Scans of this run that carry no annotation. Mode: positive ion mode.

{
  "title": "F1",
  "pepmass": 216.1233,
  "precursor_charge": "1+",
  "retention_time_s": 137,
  "ms2": [[85.0649,9],[98.0602,100],[112.0758,12],[113.0598,38],[124.0758,20],[125.0598,30],[140.0707,74],[142.0864,23],[154.1227,9],[156.1023,41],[166.0865,22],[172.0977,15],[173.1075,19],[184.0969,25]]
}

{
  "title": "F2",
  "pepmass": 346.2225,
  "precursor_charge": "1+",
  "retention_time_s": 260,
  "ms2": [[81.0700,3],[93.0699,3],[102.0550,52],[105.0699,3],[107.0856,3],[119.0857,3],[120.0655,18],[133.1013,3],[147.1169,4],[251.0913,3],[283.1167,3],[311.1147,4],[328.2131,12],[346.2257,100]]
}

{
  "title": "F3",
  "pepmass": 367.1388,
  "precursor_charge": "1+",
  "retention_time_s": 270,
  "ms2": [[173.0963,34],[215.1060,34],[243.1008,39],[257.1160,35],[261.1127,37],[271.0960,33],[285.1131,34],[289.1100,39],[303.1239,58],[321.1353,34],[331.1181,41],[335.1214,55],[349.1293,78],[367.1439,100]]
}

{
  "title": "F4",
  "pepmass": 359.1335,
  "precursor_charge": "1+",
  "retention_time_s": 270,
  "ms2": [[93.0698,55],[100.0757,69],[109.0647,49],[159.0803,51],[175.0753,64],[189.0911,51],[193.0862,47],[217.0867,63],[220.1700,68],[235.0953,52],[245.0811,49],[263.0909,67],[279.2075,100],[341.1190,94]]
}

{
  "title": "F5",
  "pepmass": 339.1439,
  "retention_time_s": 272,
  "ms2": [[159.0806,47],[173.0959,46],[187.1119,39],[201.0911,52],[215.1067,55],[229.1220,43],[261.1139,51],[262.1081,39],[275.1291,62],[279.1305,39],[290.1031,41],[303.1238,52],[307.1302,100],[321.1370,82]]
}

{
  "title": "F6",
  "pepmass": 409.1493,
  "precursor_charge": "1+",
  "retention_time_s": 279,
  "ms2": [[215.1060,30],[257.1161,32],[271.1325,32],[285.1130,31],[299.1293,35],[313.1082,38],[331.1197,46],[345.1337,47],[349.1347,41],[373.1282,39],[377.1317,45],[377.1774,34],[391.1400,57],[409.1525,100]]
}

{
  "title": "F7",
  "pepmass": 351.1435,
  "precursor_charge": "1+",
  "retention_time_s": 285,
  "ms2": [[157.1014,39],[185.0959,45],[199.1120,45],[203.1059,39],[213.0907,42],[227.1069,51],[245.1146,42],[259.1302,42],[273.1144,44],[287.1286,55],[305.1399,47],[315.1233,44],[319.1280,100],[333.1380,88]]
}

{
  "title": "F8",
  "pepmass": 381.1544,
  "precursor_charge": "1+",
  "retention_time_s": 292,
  "ms2": [[201.0906,36],[215.1066,49],[243.1008,36],[257.1181,52],[271.1334,46],[285.1130,36],[299.1284,45],[303.1247,50],[317.1397,42],[331.1239,38],[345.1340,47],[349.1377,72],[363.1439,71],[381.1599,100]]
}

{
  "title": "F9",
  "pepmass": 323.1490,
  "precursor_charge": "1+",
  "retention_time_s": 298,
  "ms2": [[157.1014,54],[159.1167,45],[161.0961,45],[189.0903,58],[199.1119,52],[203.1058,56],[217.1215,79],[227.1056,53],[231.0983,43],[245.1143,52],[259.1334,55],[287.1283,49],[291.1336,100],[305.1418,98]]
}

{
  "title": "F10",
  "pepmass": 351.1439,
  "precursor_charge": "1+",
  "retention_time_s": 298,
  "ms2": [[199.1118,33],[213.0910,38],[227.1071,34],[245.1158,42],[259.1337,30],[273.1138,44],[287.1294,38],[301.1132,31],[305.1407,36],[315.1228,31],[319.1275,53],[333.1366,49],[333.1738,29],[351.1476,100]]
}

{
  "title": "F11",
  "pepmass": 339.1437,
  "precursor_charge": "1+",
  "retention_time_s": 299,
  "ms2": [[173.0962,76],[187.1119,65],[196.0968,60],[201.0912,65],[215.1062,70],[219.1008,59],[229.1224,58],[233.1165,57],[261.1116,76],[275.1284,76],[303.1235,64],[307.1262,67],[321.1347,87],[339.1462,100]]
}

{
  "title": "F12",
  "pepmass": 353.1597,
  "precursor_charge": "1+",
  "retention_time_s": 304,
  "ms2": [[173.0962,55],[187.1116,53],[201.0911,49],[215.1069,58],[229.1225,59],[257.1172,49],[261.1113,47],[275.0899,44],[275.1277,62],[289.1443,56],[317.1389,64],[321.1454,60],[335.1507,100],[353.1634,85]]
}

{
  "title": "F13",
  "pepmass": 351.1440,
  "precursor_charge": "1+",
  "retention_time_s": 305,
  "ms2": [[157.1012,32],[199.1117,37],[203.1064,35],[213.0908,36],[227.1072,42],[231.1009,33],[273.1140,46],[287.1293,38],[305.1396,34],[315.1230,40],[315.1599,33],[319.1268,65],[333.1378,79],[351.1489,100]]
}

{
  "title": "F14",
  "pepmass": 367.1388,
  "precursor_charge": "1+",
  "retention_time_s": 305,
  "ms2": [[201.0907,47],[215.1067,51],[243.1017,51],[257.1175,49],[261.1137,43],[281.2014,69],[289.1087,57],[289.1455,40],[303.1243,53],[303.1599,41],[321.1339,46],[349.1298,65],[349.1674,47],[367.1360,100]]
}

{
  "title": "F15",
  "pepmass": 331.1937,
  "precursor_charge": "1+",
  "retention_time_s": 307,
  "ms2": [[81.0701,18],[93.0700,20],[95.0855,11],[107.0855,16],[121.0649,12],[131.0856,12],[135.0802,13],[173.1324,12],[175.0751,11],[193.0858,13],[207.1014,12],[235.0959,11],[257.0913,12],[331.1965,100]]
}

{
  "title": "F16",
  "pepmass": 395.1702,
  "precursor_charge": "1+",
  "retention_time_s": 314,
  "ms2": [[215.1075,50],[229.1227,67],[243.1017,57],[257.1167,67],[271.1331,67],[299.1282,75],[313.1434,54],[317.1409,64],[331.1552,68],[345.1369,45],[359.1496,63],[363.1524,71],[377.1636,98],[395.1749,100]]
}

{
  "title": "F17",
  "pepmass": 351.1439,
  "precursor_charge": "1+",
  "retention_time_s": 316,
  "ms2": [[157.1012,31],[185.0965,32],[199.1119,30],[213.0915,30],[227.1066,36],[231.1010,36],[245.1170,31],[273.1132,37],[287.1286,39],[291.1263,29],[305.1393,32],[319.1269,35],[333.1353,45],[351.1464,100]]
}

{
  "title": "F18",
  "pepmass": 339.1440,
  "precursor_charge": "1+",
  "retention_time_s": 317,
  "ms2": [[173.0960,64],[187.1119,48],[201.0909,50],[215.1068,60],[219.1015,43],[233.1161,48],[243.1022,47],[261.1129,69],[275.1284,56],[279.1242,50],[303.1230,47],[307.1262,44],[321.1347,77],[339.1467,100]]
}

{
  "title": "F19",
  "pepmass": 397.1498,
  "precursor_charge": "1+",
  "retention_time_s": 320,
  "ms2": [[215.1070,37],[227.1072,45],[231.1022,39],[245.1169,38],[259.0959,40],[273.1126,47],[287.1283,40],[291.1234,38],[301.1074,52],[319.1185,54],[333.1343,37],[347.1141,36],[379.1339,36],[397.1452,100]]
}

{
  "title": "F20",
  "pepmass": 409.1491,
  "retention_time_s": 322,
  "ms2": [[243.1012,34],[257.1164,46],[285.1129,40],[299.1278,40],[303.1240,46],[313.1440,44],[331.1182,38],[345.1347,45],[373.1681,39],[377.1281,45],[377.1740,38],[391.1404,48],[391.1863,38],[409.1461,100]]
}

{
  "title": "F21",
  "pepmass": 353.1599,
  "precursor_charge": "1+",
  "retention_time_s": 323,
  "ms2": [[173.0959,49],[187.1115,49],[201.0912,46],[215.1066,58],[229.1219,58],[243.1381,46],[257.1175,53],[271.1330,47],[275.1287,72],[289.1438,75],[303.1243,48],[317.1389,66],[335.1504,64],[353.1649,100]]
}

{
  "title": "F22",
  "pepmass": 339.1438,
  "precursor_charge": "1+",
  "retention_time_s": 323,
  "ms2": [[173.0961,62],[187.1119,50],[201.0909,62],[215.1067,75],[219.1011,57],[229.1226,51],[233.1169,53],[243.1016,57],[261.1128,87],[275.1283,71],[289.1085,50],[303.1230,59],[321.1343,78],[339.1413,100]]
}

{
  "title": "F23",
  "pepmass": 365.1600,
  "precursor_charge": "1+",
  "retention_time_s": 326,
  "ms2": [[199.1115,40],[213.0908,39],[227.1062,42],[241.1220,49],[259.1333,45],[269.1174,43],[287.1284,49],[301.1438,51],[305.1418,37],[319.1545,44],[329.1386,49],[333.1422,56],[347.1512,68],[365.1628,100]]
}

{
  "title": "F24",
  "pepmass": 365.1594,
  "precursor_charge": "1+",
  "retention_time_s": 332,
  "ms2": [[227.1065,49],[241.1220,69],[245.1166,46],[259.1331,63],[269.1174,61],[287.1280,86],[301.1142,63],[301.1487,60],[305.1405,46],[319.1544,57],[329.1385,57],[333.1424,71],[347.1496,86],[365.1619,100]]
}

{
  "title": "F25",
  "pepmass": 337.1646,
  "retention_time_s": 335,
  "ms2": [[171.1169,57],[189.0907,54],[203.1066,58],[213.1277,54],[217.1216,59],[231.1008,61],[231.1367,52],[259.0961,63],[259.1333,65],[273.1488,64],[301.1436,54],[305.1474,57],[319.1548,98],[337.1677,100]]
}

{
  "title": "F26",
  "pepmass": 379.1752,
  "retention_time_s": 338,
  "ms2": [[207.1571,58],[213.1281,45],[255.1385,56],[273.1117,44],[301.1087,43],[301.1445,51],[315.1596,56],[329.1060,53],[343.1548,55],[347.1216,43],[347.1606,43],[361.1247,48],[361.1709,58],[379.1793,100]]
}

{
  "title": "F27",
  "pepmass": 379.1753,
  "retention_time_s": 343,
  "ms2": [[211.1117,43],[227.1069,45],[255.1382,66],[283.1330,43],[301.1085,44],[301.1443,60],[315.1599,65],[333.1333,47],[333.1709,42],[343.1542,53],[347.1604,43],[361.1223,44],[361.1663,83],[379.1787,100]]
}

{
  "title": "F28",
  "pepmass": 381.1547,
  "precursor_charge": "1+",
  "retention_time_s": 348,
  "ms2": [[215.1070,50],[229.1223,53],[243.1017,55],[257.1174,57],[261.1115,39],[271.1332,40],[275.1283,51],[285.1127,53],[303.1238,75],[317.1390,46],[331.1191,44],[349.1353,79],[363.1424,64],[381.1515,100]]
}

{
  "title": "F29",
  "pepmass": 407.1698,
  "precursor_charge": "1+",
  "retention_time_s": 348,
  "ms2": [[227.1074,31],[241.1227,25],[269.1176,39],[283.1331,40],[301.1457,24],[311.1285,40],[315.1244,29],[329.1401,40],[343.1550,32],[347.1506,24],[361.1665,26],[375.1495,29],[389.1617,50],[407.1742,100]]
}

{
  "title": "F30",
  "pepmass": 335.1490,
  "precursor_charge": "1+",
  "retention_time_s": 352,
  "ms2": [[157.1010,35],[187.1119,35],[211.1120,34],[215.1067,49],[229.1224,48],[243.1376,33],[257.1157,42],[271.1332,41],[275.1296,39],[289.1438,43],[303.1300,34],[317.1399,55],[317.1759,34],[335.1512,100]]
}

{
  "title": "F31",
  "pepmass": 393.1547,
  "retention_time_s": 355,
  "ms2": [[199.1118,30],[227.1067,35],[241.1230,39],[255.1019,31],[269.1180,44],[269.1509,34],[283.1331,31],[287.1286,29],[315.1236,44],[329.1756,31],[361.1324,33],[375.1452,34],[375.1868,38],[393.1515,100]]
}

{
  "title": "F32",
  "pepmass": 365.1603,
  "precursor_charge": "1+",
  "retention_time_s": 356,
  "ms2": [[173.0963,39],[199.1122,45],[213.1274,40],[227.1070,47],[241.1226,41],[245.1166,42],[259.1327,51],[269.1176,38],[287.1285,62],[301.1443,54],[319.1547,44],[333.1388,45],[347.1503,77],[365.1628,100]]
}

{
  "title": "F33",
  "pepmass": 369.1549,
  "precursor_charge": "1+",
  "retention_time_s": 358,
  "ms2": [[203.1067,61],[213.0917,47],[217.0865,52],[217.1220,51],[231.1019,87],[245.1165,55],[259.0968,64],[259.1331,46],[263.1272,48],[273.1126,65],[291.1230,100],[319.1178,60],[333.1336,50],[351.1428,55]]
}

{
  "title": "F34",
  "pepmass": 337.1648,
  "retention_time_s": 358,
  "ms2": [[157.1013,53],[199.1118,64],[217.1222,62],[227.1066,54],[231.1011,65],[231.1378,57],[245.1165,59],[259.0966,53],[259.1332,76],[273.1487,65],[291.1598,53],[301.1441,55],[319.1551,93],[337.1680,100]]
}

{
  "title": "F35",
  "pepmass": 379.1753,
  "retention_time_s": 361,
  "ms2": [[173.0958,51],[227.1067,57],[241.1217,54],[255.1386,73],[273.1124,52],[283.1334,59],[287.1293,54],[291.1348,61],[301.1444,74],[315.1603,73],[333.1701,51],[343.1549,62],[361.1671,100],[379.1806,91]]
}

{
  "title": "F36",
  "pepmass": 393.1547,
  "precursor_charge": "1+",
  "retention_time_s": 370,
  "ms2": [[101.0598,93],[118.0864,100],[215.1066,51],[229.1228,54],[250.0838,63],[257.1176,72],[271.1330,67],[289.1439,53],[299.1281,78],[303.1240,57],[317.1392,77],[331.1575,59],[363.1504,55],[377.1594,71]]
}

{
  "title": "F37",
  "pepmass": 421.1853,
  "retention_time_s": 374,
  "ms2": [[109.0652,34],[211.1124,31],[237.1293,30],[269.1185,31],[269.1528,31],[297.1486,48],[315.1595,31],[325.1437,37],[343.1541,43],[357.1708,45],[371.1500,35],[385.1658,31],[403.1793,45],[421.1890,100]]
}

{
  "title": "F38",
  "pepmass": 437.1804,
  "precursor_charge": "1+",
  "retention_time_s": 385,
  "ms2": [[95.0492,34],[145.1015,28],[227.1074,34],[253.1239,31],[271.1335,33],[281.1163,34],[285.1130,28],[299.1280,36],[313.1442,35],[341.1393,31],[359.1494,45],[387.1414,29],[419.1666,36],[437.1845,100]]
}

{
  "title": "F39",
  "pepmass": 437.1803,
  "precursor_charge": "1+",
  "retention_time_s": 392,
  "ms2": [[107.0857,28],[119.0856,26],[257.1177,27],[281.1176,34],[285.1128,28],[285.1448,28],[299.1286,31],[313.1436,33],[331.1546,27],[341.1385,29],[359.1494,37],[373.1652,27],[405.1584,32],[437.1854,100]]
}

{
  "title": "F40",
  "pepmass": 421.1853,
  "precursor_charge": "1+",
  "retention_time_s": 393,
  "ms2": [[109.0649,41],[173.0963,41],[237.1275,39],[241.1231,42],[283.1331,39],[297.1490,52],[311.1275,47],[325.1437,62],[343.1547,61],[346.8541,80],[357.1701,38],[371.1507,38],[388.8649,100],[403.1756,55]]
}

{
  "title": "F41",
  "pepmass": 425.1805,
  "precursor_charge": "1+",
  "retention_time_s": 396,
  "ms2": [[107.0854,27],[241.1228,35],[259.1335,29],[269.1177,36],[273.1120,26],[287.1281,37],[301.1443,35],[315.1229,37],[329.1382,35],[333.1336,27],[347.1494,48],[375.1438,29],[393.1576,26],[425.1842,100]]
}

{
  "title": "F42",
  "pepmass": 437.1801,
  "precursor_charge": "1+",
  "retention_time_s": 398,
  "ms2": [[109.0647,29],[171.1167,29],[173.0959,30],[267.1406,31],[281.1176,30],[313.1440,36],[327.1594,28],[341.1415,36],[341.1758,32],[345.1335,32],[359.1475,41],[405.1574,28],[419.1655,30],[437.1850,100]]
}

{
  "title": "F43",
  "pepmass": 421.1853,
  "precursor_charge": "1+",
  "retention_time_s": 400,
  "ms2": [[157.1009,70],[199.1124,50],[227.1071,53],[255.1382,50],[283.1333,78],[297.1490,66],[301.1433,52],[311.1275,56],[315.1598,52],[325.1437,59],[343.1545,69],[357.1705,50],[389.1623,64],[403.1732,100]]
}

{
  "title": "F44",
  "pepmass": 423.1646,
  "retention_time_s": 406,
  "ms2": [[95.0490,74],[173.0955,72],[211.1116,74],[227.1086,74],[241.1228,77],[257.1173,86],[271.1332,97],[285.1128,79],[313.1434,94],[327.1598,98],[345.1333,100],[359.1879,78],[387.1814,100],[405.1982,83]]
}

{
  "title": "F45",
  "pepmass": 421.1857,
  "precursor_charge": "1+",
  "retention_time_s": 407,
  "ms2": [[119.0856,64],[123.0804,57],[223.1124,60],[227.1072,66],[255.1376,67],[269.1537,57],[297.1486,84],[325.1431,69],[329.1385,64],[343.1543,96],[357.1732,71],[371.1496,76],[389.1625,77],[403.1736,100]]
}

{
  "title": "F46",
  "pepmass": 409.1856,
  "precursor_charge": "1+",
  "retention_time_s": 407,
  "ms2": [[215.1068,75],[229.1225,84],[243.1391,74],[253.1232,76],[257.1171,70],[271.1330,79],[285.1484,89],[299.1269,81],[313.1441,99],[317.1391,70],[331.1543,100],[345.1699,75],[359.1491,81],[391.1756,94]]
}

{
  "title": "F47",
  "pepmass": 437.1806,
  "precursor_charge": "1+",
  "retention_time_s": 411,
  "ms2": [[95.0493,22],[107.0856,23],[119.0858,23],[135.0805,23],[173.0960,27],[211.1116,26],[281.1174,23],[299.1287,28],[313.1437,26],[341.1386,31],[359.1484,40],[405.1546,31],[419.1634,28],[437.1838,100]]
}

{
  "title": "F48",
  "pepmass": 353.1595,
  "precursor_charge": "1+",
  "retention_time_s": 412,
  "ms2": [[173.0959,37],[187.1117,39],[201.0909,35],[215.1071,53],[229.1229,37],[233.1178,33],[247.1333,32],[257.1180,37],[261.1125,37],[275.1277,57],[293.1390,37],[303.1228,38],[335.1481,35],[353.1567,100]]
}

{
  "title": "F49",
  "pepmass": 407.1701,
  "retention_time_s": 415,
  "ms2": [[227.1071,22],[241.1228,23],[255.1388,23],[269.1177,22],[283.1329,29],[301.1435,27],[315.1594,25],[329.1386,44],[347.1498,23],[361.1646,22],[375.1442,27],[389.1526,32],[389.1962,23],[407.1672,100]]
}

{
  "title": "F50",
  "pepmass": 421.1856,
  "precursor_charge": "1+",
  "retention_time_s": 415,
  "ms2": [[109.0651,49],[119.0859,48],[255.1384,49],[265.1230,50],[283.1330,59],[297.1485,74],[311.1278,49],[315.1590,49],[325.1436,58],[329.1381,49],[343.1546,100],[371.1499,51],[389.1621,52],[403.1719,64]]
}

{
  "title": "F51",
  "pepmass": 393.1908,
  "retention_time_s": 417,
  "ms2": [[157.1013,53],[213.0916,54],[241.1223,70],[255.1015,65],[255.1373,65],[283.1330,63],[287.1285,63],[297.1487,77],[301.1439,69],[315.1233,70],[315.1593,55],[333.1340,61],[375.1829,85],[393.1950,100]]
}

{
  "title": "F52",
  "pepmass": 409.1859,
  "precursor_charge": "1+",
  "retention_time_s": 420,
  "ms2": [[215.1068,76],[225.1276,68],[229.1230,78],[243.1384,92],[257.1176,70],[267.1379,76],[271.1330,93],[285.1486,82],[299.1283,94],[313.1440,100],[331.1543,97],[359.1492,81],[377.1603,69],[391.1760,87]]
}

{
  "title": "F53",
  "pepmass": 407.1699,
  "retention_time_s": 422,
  "ms2": [[173.0962,21],[187.1122,21],[199.1116,22],[269.1194,27],[269.1516,23],[283.1335,25],[287.1290,21],[311.1268,24],[329.1386,29],[347.1495,21],[357.1323,21],[375.1405,23],[389.2007,22],[407.1675,100]]
}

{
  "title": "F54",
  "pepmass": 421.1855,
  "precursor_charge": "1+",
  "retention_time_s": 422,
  "ms2": [[95.0490,30],[107.0855,28],[241.1226,34],[255.1378,34],[283.1329,32],[297.1485,37],[301.1439,26],[325.1437,36],[343.1543,41],[357.1710,35],[371.1480,28],[375.1811,28],[403.1727,49],[421.1906,100]]
}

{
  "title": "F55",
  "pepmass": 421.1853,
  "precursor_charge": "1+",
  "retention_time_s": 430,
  "ms2": [[95.0492,21],[119.0858,24],[143.0856,24],[183.1175,22],[237.1281,24],[283.1333,31],[297.1483,32],[311.1284,24],[315.1601,22],[325.1432,29],[343.1546,31],[389.1623,25],[403.1697,26],[421.1905,100]]
}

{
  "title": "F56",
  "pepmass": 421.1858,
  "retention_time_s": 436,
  "ms2": [[119.0855,26],[241.1228,26],[255.1376,26],[265.1224,31],[283.1330,35],[297.1494,30],[301.1443,26],[315.1593,26],[325.1435,36],[343.1539,35],[371.1484,28],[389.1602,36],[403.1691,27],[421.1901,100]]
}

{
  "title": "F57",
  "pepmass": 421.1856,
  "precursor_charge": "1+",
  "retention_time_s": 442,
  "ms2": [[107.0854,28],[109.0649,22],[119.0856,26],[241.1230,23],[269.1167,23],[283.1336,26],[297.1488,26],[315.1591,24],[325.1426,26],[343.1541,35],[371.1495,23],[389.1658,26],[403.1710,31],[421.1901,100]]
}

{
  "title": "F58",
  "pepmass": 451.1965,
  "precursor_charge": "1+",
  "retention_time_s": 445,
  "ms2": [[107.0855,86],[109.0649,91],[119.0859,91],[123.0806,85],[197.0961,72],[253.1235,100],[295.1337,75],[309.1483,81],[313.1443,88],[355.1548,81],[359.1494,85],[373.1655,100],[419.1741,79],[433.1870,86]]
}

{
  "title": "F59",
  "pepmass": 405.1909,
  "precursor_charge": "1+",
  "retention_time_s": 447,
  "ms2": [[107.0856,75],[119.0856,56],[147.0807,65],[197.1328,63],[239.1430,65],[253.1226,59],[267.1380,85],[281.1541,70],[309.1490,61],[327.1587,81],[341.1750,61],[355.1555,59],[373.1674,54],[387.1798,100]]
}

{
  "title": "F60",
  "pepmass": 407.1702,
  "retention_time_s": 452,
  "ms2": [[109.0651,20],[119.0857,20],[159.0807,20],[227.1069,19],[255.1380,23],[269.1194,20],[283.1331,28],[301.1441,22],[311.1646,20],[329.1383,21],[329.1753,25],[343.1915,22],[389.2007,22],[407.1662,100]]
}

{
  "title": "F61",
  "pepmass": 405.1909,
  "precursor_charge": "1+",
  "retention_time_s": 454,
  "ms2": [[107.0856,48],[157.1014,50],[161.0964,50],[171.1172,54],[183.1175,47],[215.1071,48],[239.1433,50],[253.1229,49],[267.1388,63],[281.1545,58],[327.1594,84],[345.1699,55],[373.1655,62],[387.1791,100]]
}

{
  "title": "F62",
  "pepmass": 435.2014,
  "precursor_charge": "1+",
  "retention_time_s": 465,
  "ms2": [[107.0855,82],[109.0650,78],[119.0857,62],[123.0805,59],[133.1012,68],[177.0914,62],[229.1224,62],[237.1281,61],[279.1400,65],[297.1500,65],[339.1582,80],[357.1685,89],[385.1649,96],[417.1861,100]]
}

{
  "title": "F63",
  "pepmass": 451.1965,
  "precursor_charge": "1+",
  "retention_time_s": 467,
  "ms2": [[107.0858,20],[109.0649,22],[167.0703,24],[229.1223,26],[239.1070,23],[253.1223,24],[271.1330,29],[295.1324,22],[299.1279,20],[313.1438,23],[331.1551,20],[355.1539,20],[419.1677,33],[451.2012,100]]
}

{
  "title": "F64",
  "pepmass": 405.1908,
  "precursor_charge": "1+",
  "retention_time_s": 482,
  "ms2": [[95.0857,22],[119.0857,26],[133.1011,22],[157.1014,24],[225.1280,23],[267.1386,31],[285.1491,24],[299.1644,23],[327.1591,26],[345.1700,20],[355.1544,20],[373.1654,21],[387.1803,26],[405.1935,100]]
}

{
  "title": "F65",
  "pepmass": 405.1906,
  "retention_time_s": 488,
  "ms2": [[157.1011,26],[171.1169,21],[173.0963,21],[253.1222,23],[267.1382,24],[299.1645,28],[309.1478,26],[313.1427,22],[327.1595,29],[345.1714,26],[355.1550,24],[373.1648,25],[387.1761,32],[405.1940,100]]
}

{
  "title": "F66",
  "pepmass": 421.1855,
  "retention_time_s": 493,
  "ms2": [[109.0648,21],[119.0855,20],[157.1013,16],[159.1168,16],[173.0964,17],[227.1068,17],[255.1375,18],[269.1181,18],[283.1343,20],[311.1280,18],[325.1797,17],[343.1908,16],[389.1588,25],[421.1832,100]]
}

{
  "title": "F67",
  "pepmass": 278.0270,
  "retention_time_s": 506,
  "ms2": [[95.0854,5],[105.0700,5],[172.1212,5],[213.9844,7],[218.1212,4],[231.9951,100],[232.1405,4],[237.1489,6],[246.1145,10],[250.0056,80],[255.0112,20],[260.1683,5],[260.2007,6],[273.0226,14]]
}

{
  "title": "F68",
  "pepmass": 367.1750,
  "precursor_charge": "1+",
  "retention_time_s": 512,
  "ms2": [[98.0600,87],[107.0857,75],[119.0853,74],[159.1142,96],[173.0963,87],[187.1122,67],[201.1275,68],[215.1062,86],[229.1225,74],[257.1169,79],[275.1281,100],[289.1436,83],[317.1384,64],[335.1473,71]]
}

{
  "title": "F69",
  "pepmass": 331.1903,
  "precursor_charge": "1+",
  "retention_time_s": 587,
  "ms2": [[95.0855,22],[119.0858,27],[145.1015,23],[159.1171,20],[183.1168,25],[211.1113,21],[253.1586,24],[270.2705,46],[271.1344,25],[271.1693,37],[285.1856,21],[299.1652,24],[313.1801,39],[331.1906,100]]
}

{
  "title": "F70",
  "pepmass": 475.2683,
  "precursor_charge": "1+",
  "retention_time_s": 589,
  "ms2": [[93.0699,9],[95.0491,9],[95.0856,9],[105.0703,7],[107.0857,13],[109.1012,9],[119.0857,8],[121.1014,8],[133.1014,9],[135.0799,7],[145.1014,9],[157.1015,9],[173.1327,8],[475.2655,100]]
}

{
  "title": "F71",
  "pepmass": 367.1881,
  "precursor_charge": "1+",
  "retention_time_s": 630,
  "ms2": [[81.0701,10],[83.0857,7],[95.0855,10],[107.0857,9],[109.1013,8],[119.0855,7],[121.1015,7],[133.1013,8],[145.1012,9],[159.1167,7],[173.0968,8],[199.0405,8],[275.2013,11],[367.1851,100]]
}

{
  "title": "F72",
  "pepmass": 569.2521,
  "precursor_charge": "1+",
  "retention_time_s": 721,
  "ms2": [[267.2441,3],[538.2340,100],[539.2391,15],[544.0963,3],[569.2512,77]]
}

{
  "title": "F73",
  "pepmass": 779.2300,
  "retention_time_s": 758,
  "ms2": [[91.0574,100],[285.0092,34],[286.0090,29],[287.0071,26],[299.0612,54],[300.0620,45],[301.0590,39],[355.0704,46],[356.0710,50],[357.0679,51],[358.0690,32],[359.0283,35],[360.0302,32],[361.0260,32]]
}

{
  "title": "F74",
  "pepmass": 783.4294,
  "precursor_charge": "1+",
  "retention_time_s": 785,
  "ms2": [[90.9774,5],[155.8963,5],[158.9634,6],[176.8546,5],[226.9514,5],[270.9860,17],[273.1788,7],[285.2407,7],[329.0284,16],[351.7282,6],[452.4194,6],[555.2197,66],[783.4307,100]]
}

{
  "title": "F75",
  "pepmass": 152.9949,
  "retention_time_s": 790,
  "ms2": [[88.0043,19],[88.9524,17],[89.0020,100],[98.0073,53],[98.0174,12],[100.0146,26],[101.0113,12],[111.9683,79],[112.0179,62],[117.9595,33],[129.9790,40],[135.9701,18],[140.9754,11],[152.9950,10]]
}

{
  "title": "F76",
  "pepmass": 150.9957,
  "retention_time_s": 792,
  "ms2": [[77.9989,11],[87.0041,100],[90.9477,1],[96.0093,8],[98.0131,1],[99.0136,9],[100.0243,1],[110.0200,35],[113.9637,58],[128.0192,3],[131.9742,31],[134.0711,1]]
}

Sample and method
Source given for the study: environmental samples
Mass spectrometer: Q Exactive
Preparation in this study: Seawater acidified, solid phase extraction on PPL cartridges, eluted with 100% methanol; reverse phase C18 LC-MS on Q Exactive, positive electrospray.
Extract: solid phase extraction (PPL), methanol
Material: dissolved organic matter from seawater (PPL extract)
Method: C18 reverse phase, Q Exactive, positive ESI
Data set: Lab ETNP 2017 and 2018
Keywords: DOM, marine metabolomes
